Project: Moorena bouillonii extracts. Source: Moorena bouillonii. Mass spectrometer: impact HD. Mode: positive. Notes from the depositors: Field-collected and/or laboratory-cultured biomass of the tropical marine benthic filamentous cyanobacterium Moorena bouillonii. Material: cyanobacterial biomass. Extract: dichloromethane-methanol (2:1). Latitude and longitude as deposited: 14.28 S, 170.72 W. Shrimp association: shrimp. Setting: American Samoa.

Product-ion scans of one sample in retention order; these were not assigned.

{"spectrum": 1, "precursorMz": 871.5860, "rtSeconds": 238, "productMz": [400.275, 401.279, 402.282, 434.261, 494.284, 495.287], "y": [1000, 263, 37, 45, 267, 90]}

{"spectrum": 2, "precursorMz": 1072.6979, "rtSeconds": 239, "productMz": [398.259, 400.275, 401.279, 402.281, 695.399, 696.402, 697.405], "y": [28, 1000, 255, 31, 767, 289, 72]}

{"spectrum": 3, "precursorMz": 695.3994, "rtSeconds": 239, "productMz": [265.127, 279.144, 400.274, 439.225, 440.229, 521.306, 522.308, 695.399], "y": [10, 39, 6, 128, 35, 19, 7, 1000]}

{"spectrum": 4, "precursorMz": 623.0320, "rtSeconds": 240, "productMz": [269.924, 289.931, 331.943, 351.952, 353.947, 393.963, 413.970, 415.966, 455.982, 457.978, 475.989, 477.985, 540.004, 541.006, 558.015, 623.031], "y": [36, 54, 104, 62, 36, 200, 121, 112, 160, 58, 189, 296, 859, 96, 281, 1000]}

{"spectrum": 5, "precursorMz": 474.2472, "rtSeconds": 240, "productMz": [402.291, 403.294, 404.297, 438.268, 439.273, 440.267, 441.268], "y": [415, 101, 21, 1000, 255, 310, 35]}

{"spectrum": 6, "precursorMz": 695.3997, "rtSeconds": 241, "productMz": [265.128, 279.144, 280.148, 439.225, 440.229, 441.231, 521.306, 522.309, 651.411, 695.399], "y": [13, 43, 7, 160, 34, 6, 23, 7, 5, 1000]}

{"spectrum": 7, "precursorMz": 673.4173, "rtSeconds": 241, "productMz": [75.011, 85.033, 95.055, 99.015, 101.030, 109.073, 111.016, 115.048, 119.060, 123.054, 137.108, 141.067, 143.046, 144.050, 147.093, 155.084, 161.111, 165.107, 169.065, 175.076, 189.109, 207.120, 221.137, 222.140, 225.132, 239.148, 243.145, 257.160], "y": [90, 146, 54, 232, 91, 103, 406, 361, 65, 55, 221, 68, 1000, 74, 158, 116, 227, 134, 68, 201, 75, 249, 261, 52, 318, 105, 100, 180]}

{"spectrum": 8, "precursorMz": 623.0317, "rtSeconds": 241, "productMz": [289.932, 290.916, 329.948, 331.944, 351.952, 353.947, 373.956, 393.963, 413.970, 415.966, 455.982, 457.978, 475.989, 477.985, 540.004, 541.006, 558.015, 623.032], "y": [59, 36, 38, 89, 69, 35, 35, 171, 104, 94, 153, 42, 170, 302, 846, 100, 270, 1000]}

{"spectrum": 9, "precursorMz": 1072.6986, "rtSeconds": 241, "productMz": [398.259, 399.263, 400.275, 401.279, 402.282, 695.399, 696.403, 697.405], "y": [114, 26, 1000, 231, 37, 971, 370, 87]}

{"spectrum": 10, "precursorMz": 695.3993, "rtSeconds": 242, "productMz": [265.127, 279.144, 280.148, 439.225, 440.229, 441.231, 521.306, 522.309, 651.412, 695.399], "y": [16, 47, 7, 174, 37, 7, 19, 7, 6, 1000]}

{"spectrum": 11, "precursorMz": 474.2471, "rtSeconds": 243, "productMz": [402.291, 403.295, 438.269, 439.272, 440.266, 441.271], "y": [359, 83, 1000, 258, 307, 44]}

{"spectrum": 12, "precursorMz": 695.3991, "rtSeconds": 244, "productMz": [265.127, 279.143, 280.147, 439.226, 440.228, 521.306, 522.312, 695.399], "y": [12, 45, 7, 157, 34, 22, 6, 1000]}

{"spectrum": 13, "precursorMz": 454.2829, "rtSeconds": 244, "productMz": [88.045, 102.062, 120.075, 129.052, 223.065, 348.281, 349.283, 362.297, 372.281, 384.258, 385.262, 386.258, 387.259, 394.266, 395.268, 398.276, 399.279, 400.273, 401.274, 416.287, 420.237, 421.243, 422.234, 423.243, 434.254, 436.250, 452.264, 454.287], "y": [50, 48, 190, 58, 44, 75, 29, 35, 102, 1000, 230, 274, 69, 155, 39, 320, 76, 97, 26, 63, 186, 46, 123, 32, 66, 45, 45, 857]}

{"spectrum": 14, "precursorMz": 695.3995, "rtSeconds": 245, "productMz": [265.128, 279.145, 280.148, 439.225, 440.229, 441.230, 521.304, 522.309, 695.399], "y": [15, 43, 8, 168, 41, 7, 21, 8, 1000]}

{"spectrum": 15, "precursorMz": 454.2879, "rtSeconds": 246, "productMz": [81.039, 88.044, 95.056, 120.075, 121.076, 128.045, 141.052, 154.060, 194.099, 223.064, 224.069, 348.281, 372.282, 373.283, 384.259, 385.261, 386.258, 394.265, 395.268, 396.273, 398.275, 400.274, 420.236, 422.234, 434.249, 436.248, 452.261, 454.288], "y": [6, 6, 6, 20, 5, 8, 18, 5, 10, 71, 9, 14, 105, 33, 81, 16, 27, 203, 60, 9, 28, 7, 27, 16, 11, 7, 7, 1000]}

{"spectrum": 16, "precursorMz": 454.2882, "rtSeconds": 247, "productMz": [81.038, 102.062, 107.059, 120.075, 141.055, 154.062, 168.080, 194.098, 223.065, 224.066, 257.212, 348.281, 372.283, 373.286, 384.260, 385.262, 386.257, 394.265, 395.267, 396.268, 398.276, 418.227, 420.234, 421.242, 422.236, 434.252, 452.259, 454.288], "y": [9, 9, 10, 23, 23, 9, 9, 17, 92, 11, 9, 25, 139, 49, 67, 12, 14, 223, 57, 9, 25, 10, 34, 11, 14, 9, 8, 1000]}

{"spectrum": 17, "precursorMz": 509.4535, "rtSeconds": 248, "productMz": [81.038, 83.054, 95.056, 97.071, 109.073, 121.074, 123.091, 135.092, 137.108, 139.087, 149.109, 153.104, 163.126, 167.121, 219.194, 237.206, 238.210, 255.217, 400.276, 436.253, 437.256, 438.251, 439.254, 472.232, 473.234, 473.432, 474.228, 475.232], "y": [35, 57, 60, 59, 38, 78, 36, 104, 36, 41, 98, 51, 62, 43, 196, 287, 44, 37, 49, 1000, 235, 279, 51, 414, 90, 41, 275, 55]}

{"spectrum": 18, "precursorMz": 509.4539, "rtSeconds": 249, "productMz": [95.056, 121.075, 135.092, 149.110, 163.126, 219.193, 237.205, 238.210, 400.276, 436.253, 437.257, 438.251, 439.254, 472.231, 473.234, 474.228, 475.232, 476.227], "y": [26, 35, 40, 34, 31, 69, 95, 23, 57, 1000, 221, 310, 59, 424, 95, 269, 67, 30]}

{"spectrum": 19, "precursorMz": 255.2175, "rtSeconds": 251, "productMz": [67.020, 69.036, 79.023, 81.038, 83.053, 91.024, 93.040, 95.056, 97.035, 97.071, 105.042, 107.057, 109.073, 111.052, 111.090, 116.080, 121.074, 123.092, 125.069, 130.096, 135.093, 139.084, 149.109, 153.105, 163.126, 167.122, 177.144, 219.194], "y": [199, 384, 579, 725, 666, 224, 898, 1000, 472, 581, 300, 891, 355, 425, 273, 399, 736, 186, 161, 190, 871, 318, 563, 155, 653, 209, 215, 193]}

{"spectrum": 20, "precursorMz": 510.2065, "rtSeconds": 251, "productMz": [97.072, 121.075, 135.092, 149.109, 163.126, 219.194, 237.205, 238.210, 400.276, 436.253, 437.257, 438.251, 439.255, 472.231, 473.235, 474.229, 475.231, 476.225], "y": [21, 37, 47, 36, 24, 76, 120, 23, 46, 1000, 250, 311, 72, 432, 104, 272, 60, 34]}

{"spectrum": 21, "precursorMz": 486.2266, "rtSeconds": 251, "productMz": [88.045, 102.062, 120.075, 129.052, 382.243, 383.249, 384.243, 396.260, 398.255, 418.221, 419.225, 420.219, 421.224, 422.215, 432.238, 433.242, 434.235, 435.238, 450.249, 452.245, 454.199, 455.202, 456.195, 457.200, 458.196, 468.217, 470.213, 486.228], "y": [86, 60, 327, 40, 368, 70, 83, 124, 31, 1000, 244, 591, 94, 57, 319, 109, 178, 40, 71, 39, 287, 79, 253, 39, 34, 110, 107, 90]}

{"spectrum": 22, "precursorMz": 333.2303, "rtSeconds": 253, "productMz": [81.039, 95.057, 104.029, 105.041, 106.044, 109.075, 135.090, 291.183, 293.161, 311.182, 329.189, 333.231], "y": [54, 126, 44, 379, 165, 44, 53, 122, 85, 291, 193, 1000]}

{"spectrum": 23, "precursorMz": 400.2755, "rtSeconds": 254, "productMz": [206.097, 208.115, 400.275], "y": [18, 6, 1000]}

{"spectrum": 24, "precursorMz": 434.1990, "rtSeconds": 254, "productMz": [152.030, 153.038, 154.044, 166.047, 338.161, 344.231, 345.234, 380.210, 381.213, 382.207, 383.210, 398.221, 399.224, 400.218, 416.187, 418.184, 434.198], "y": [33, 117, 21, 40, 32, 192, 41, 1000, 245, 319, 50, 321, 76, 95, 28, 24, 52]}

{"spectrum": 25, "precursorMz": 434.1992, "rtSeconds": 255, "productMz": [152.030, 153.037, 154.043, 166.047, 338.161, 344.231, 345.235, 380.209, 381.213, 382.207, 383.210, 398.221, 399.224, 400.218, 416.188, 434.198], "y": [35, 153, 27, 50, 36, 194, 43, 1000, 233, 317, 49, 263, 59, 83, 31, 44]}

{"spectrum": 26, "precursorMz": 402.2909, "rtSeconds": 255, "productMz": [206.098, 400.275, 402.291], "y": [11, 510, 1000]}

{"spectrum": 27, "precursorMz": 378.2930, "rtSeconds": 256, "productMz": [81.039, 83.053, 84.012, 95.055, 97.072, 105.041, 107.056, 109.074, 111.052, 111.089, 121.075, 125.070, 135.055, 135.093, 137.108, 138.103, 140.118, 148.087, 149.107, 166.101, 167.104, 168.117, 177.144, 184.113, 185.117, 186.129, 195.156, 378.291], "y": [46, 70, 30, 70, 102, 54, 131, 109, 31, 59, 146, 119, 94, 66, 49, 245, 53, 46, 36, 818, 77, 708, 79, 1000, 102, 241, 89, 141]}

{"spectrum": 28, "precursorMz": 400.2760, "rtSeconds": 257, "productMz": [206.097, 208.109, 364.310, 365.326, 398.257, 400.276], "y": [23, 6, 26, 6, 9, 1000]}

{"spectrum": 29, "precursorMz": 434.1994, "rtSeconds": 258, "productMz": [152.029, 153.038, 154.044, 166.047, 338.161, 344.232, 345.234, 380.209, 381.213, 382.207, 383.211, 398.221, 399.224, 400.219, 416.186, 418.184, 434.199], "y": [27, 120, 21, 39, 34, 169, 48, 1000, 274, 341, 44, 327, 72, 98, 32, 23, 59]}

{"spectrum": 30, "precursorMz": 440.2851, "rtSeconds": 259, "productMz": [153.037, 344.232, 381.213, 382.207, 383.209, 384.208, 400.218, 401.223, 404.307, 405.310, 406.313, 440.284], "y": [28, 21, 43, 204, 97, 48, 60, 21, 1000, 244, 32, 272]}

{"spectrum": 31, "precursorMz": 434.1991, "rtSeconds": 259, "productMz": [152.029, 153.038, 154.043, 166.047, 338.160, 344.232, 345.234, 380.209, 381.213, 382.207, 383.210, 398.221, 399.223, 400.219, 416.189, 434.199], "y": [30, 138, 23, 43, 28, 180, 48, 1000, 270, 310, 43, 295, 84, 97, 30, 46]}

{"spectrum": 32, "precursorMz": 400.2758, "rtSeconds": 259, "productMz": [173.114, 188.083, 206.096, 208.113, 209.113, 343.185, 361.195, 364.313, 365.314, 380.209, 400.276], "y": [6, 6, 16, 7, 5, 9, 6, 78, 10, 7, 1000]}

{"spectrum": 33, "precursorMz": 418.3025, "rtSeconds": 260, "productMz": [88.045, 102.062, 120.075, 350.296, 351.299, 352.304, 364.313, 365.316, 382.324, 386.274, 387.277, 388.273, 400.291, 401.294, 402.288, 418.302], "y": [62, 44, 185, 1000, 226, 28, 342, 88, 81, 374, 98, 127, 119, 29, 40, 54]}

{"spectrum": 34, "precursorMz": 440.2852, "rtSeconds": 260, "productMz": [382.205, 383.207, 400.220, 404.306, 405.310, 406.313, 440.284], "y": [85, 29, 24, 1000, 268, 34, 133]}

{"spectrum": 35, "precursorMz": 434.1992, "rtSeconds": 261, "productMz": [102.063, 144.077, 152.031, 153.038, 162.088, 166.046, 302.179, 336.280, 337.285, 338.162, 344.232, 345.233, 364.277, 372.260, 373.259, 374.257, 380.210, 381.213, 382.207, 383.208, 398.221, 399.220, 400.214, 400.253, 402.253, 416.187, 418.183, 434.199], "y": [35, 22, 22, 113, 28, 56, 23, 327, 36, 38, 173, 41, 61, 233, 54, 76, 1000, 256, 294, 44, 280, 50, 86, 70, 43, 23, 38, 41]}

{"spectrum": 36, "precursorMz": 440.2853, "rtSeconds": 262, "productMz": [404.307, 405.311, 406.314, 440.285], "y": [1000, 235, 42, 214]}

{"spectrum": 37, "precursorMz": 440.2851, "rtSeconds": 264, "productMz": [404.307, 405.310, 406.313, 440.285], "y": [1000, 248, 45, 168]}

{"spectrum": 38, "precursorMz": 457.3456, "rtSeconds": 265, "productMz": [336.279, 337.284, 338.284, 372.257, 373.259, 374.254, 384.273, 386.258, 418.146, 418.287, 419.290, 422.238, 454.268, 457.346], "y": [168, 42, 8, 90, 30, 37, 6, 7, 11, 14, 9, 10, 7, 1000]}

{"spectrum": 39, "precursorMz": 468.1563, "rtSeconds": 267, "productMz": [153.038, 169.035, 182.043, 296.318, 358.211, 359.215, 374.120, 378.194, 379.197, 380.193, 394.190, 395.192, 396.190, 397.191, 414.172, 415.176, 416.171, 417.172, 418.171, 430.168, 431.170, 432.171, 433.171, 434.176, 450.152, 452.143, 466.146, 468.150], "y": [205, 118, 108, 48, 333, 107, 43, 636, 157, 229, 343, 83, 103, 44, 1000, 248, 540, 73, 69, 759, 212, 637, 141, 256, 54, 40, 79, 113]}

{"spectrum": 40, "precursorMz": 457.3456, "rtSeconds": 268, "productMz": [88.042, 105.042, 120.076, 133.077, 145.075, 336.279, 337.284, 372.257, 374.260, 382.177, 384.275, 385.264, 386.257, 387.260, 396.280, 398.283, 400.270, 420.254, 422.236, 423.236, 424.230, 425.234, 436.249, 437.250, 454.263, 455.252, 457.345], "y": [12, 13, 60, 15, 13, 66, 23, 17, 11, 12, 61, 28, 64, 50, 14, 20, 33, 28, 204, 97, 44, 12, 45, 26, 29, 13, 1000]}

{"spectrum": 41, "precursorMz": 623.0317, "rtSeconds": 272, "productMz": [287.935, 289.930, 331.943, 351.951, 393.963, 395.959, 413.971, 415.966, 455.983, 457.978, 475.989, 477.985, 478.984, 540.004, 541.008, 558.014, 623.031], "y": [36, 50, 96, 66, 169, 38, 120, 120, 157, 48, 173, 315, 36, 863, 93, 271, 1000]}

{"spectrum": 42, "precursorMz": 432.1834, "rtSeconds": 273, "productMz": [126.011, 168.026, 169.034, 170.041, 182.043, 360.227, 361.230, 396.205, 397.208, 398.203, 399.205, 432.183], "y": [33, 21, 93, 27, 81, 242, 57, 1000, 250, 320, 48, 42]}

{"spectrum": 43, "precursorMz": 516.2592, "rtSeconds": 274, "productMz": [362.297, 363.300, 398.275, 399.279, 400.273, 401.277, 444.302, 445.305, 480.281, 481.283, 482.280], "y": [263, 56, 1000, 240, 285, 46, 94, 22, 221, 56, 63]}

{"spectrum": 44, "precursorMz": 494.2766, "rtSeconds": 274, "productMz": [102.062, 144.078, 162.090, 362.297, 363.301, 384.258, 390.293, 398.275, 399.278, 400.273, 401.274, 426.271, 427.274, 428.270, 429.273, 434.253, 435.256, 436.252, 458.297, 462.249, 463.251, 464.246, 494.276], "y": [44, 40, 145, 157, 42, 29, 64, 1000, 266, 290, 45, 412, 112, 115, 20, 192, 51, 115, 48, 70, 21, 47, 39]}

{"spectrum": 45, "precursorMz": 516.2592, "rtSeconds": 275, "productMz": [362.297, 363.300, 398.275, 399.279, 400.273, 401.276, 444.304, 480.280, 481.284, 482.279], "y": [120, 27, 1000, 245, 266, 43, 36, 214, 56, 66]}

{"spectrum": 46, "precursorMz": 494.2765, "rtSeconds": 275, "productMz": [102.062, 144.078, 162.090, 362.297, 363.301, 384.260, 390.294, 398.275, 399.279, 400.273, 401.276, 426.271, 427.274, 428.269, 434.252, 435.257, 436.251, 458.299, 462.250, 464.245, 494.275], "y": [47, 37, 119, 93, 25, 22, 39, 1000, 250, 280, 43, 403, 98, 119, 185, 42, 106, 35, 63, 40, 35]}

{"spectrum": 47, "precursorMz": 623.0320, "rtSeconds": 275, "productMz": [289.931, 331.944, 351.951, 353.946, 393.964, 413.971, 415.966, 455.983, 457.980, 475.989, 477.985, 540.003, 541.007, 558.015, 623.031], "y": [48, 83, 65, 38, 158, 105, 105, 141, 50, 164, 292, 768, 90, 242, 1000]}

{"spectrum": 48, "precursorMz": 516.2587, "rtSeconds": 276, "productMz": [362.297, 363.300, 398.275, 399.279, 400.273, 401.276, 444.303, 480.281, 481.284, 482.279], "y": [99, 22, 1000, 247, 278, 48, 25, 203, 49, 63]}

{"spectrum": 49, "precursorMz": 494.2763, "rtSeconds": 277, "productMz": [102.062, 144.078, 162.091, 362.297, 384.258, 390.293, 398.275, 399.278, 400.273, 401.276, 426.271, 427.275, 428.270, 434.253, 435.256, 436.251, 458.298, 462.249, 464.246, 494.276], "y": [50, 36, 133, 81, 21, 27, 1000, 241, 280, 47, 407, 109, 110, 175, 48, 112, 36, 68, 44, 36]}

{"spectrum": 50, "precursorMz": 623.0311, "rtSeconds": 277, "productMz": [269.923, 289.931, 290.915, 331.944, 333.940, 351.950, 353.945, 373.956, 393.964, 395.960, 413.971, 415.966, 455.982, 457.979, 475.991, 477.986, 540.004, 541.006, 558.015, 623.032], "y": [45, 52, 40, 89, 36, 75, 40, 38, 187, 36, 122, 109, 163, 61, 189, 344, 882, 97, 282, 1000]}

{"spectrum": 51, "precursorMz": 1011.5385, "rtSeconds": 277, "productMz": [398.276, 399.279, 400.273, 434.254, 444.303, 480.281, 481.285, 482.280, 483.282, 516.259, 517.263, 518.257, 519.260, 520.255], "y": [241, 55, 70, 21, 32, 1000, 286, 321, 80, 341, 87, 209, 51, 30]}
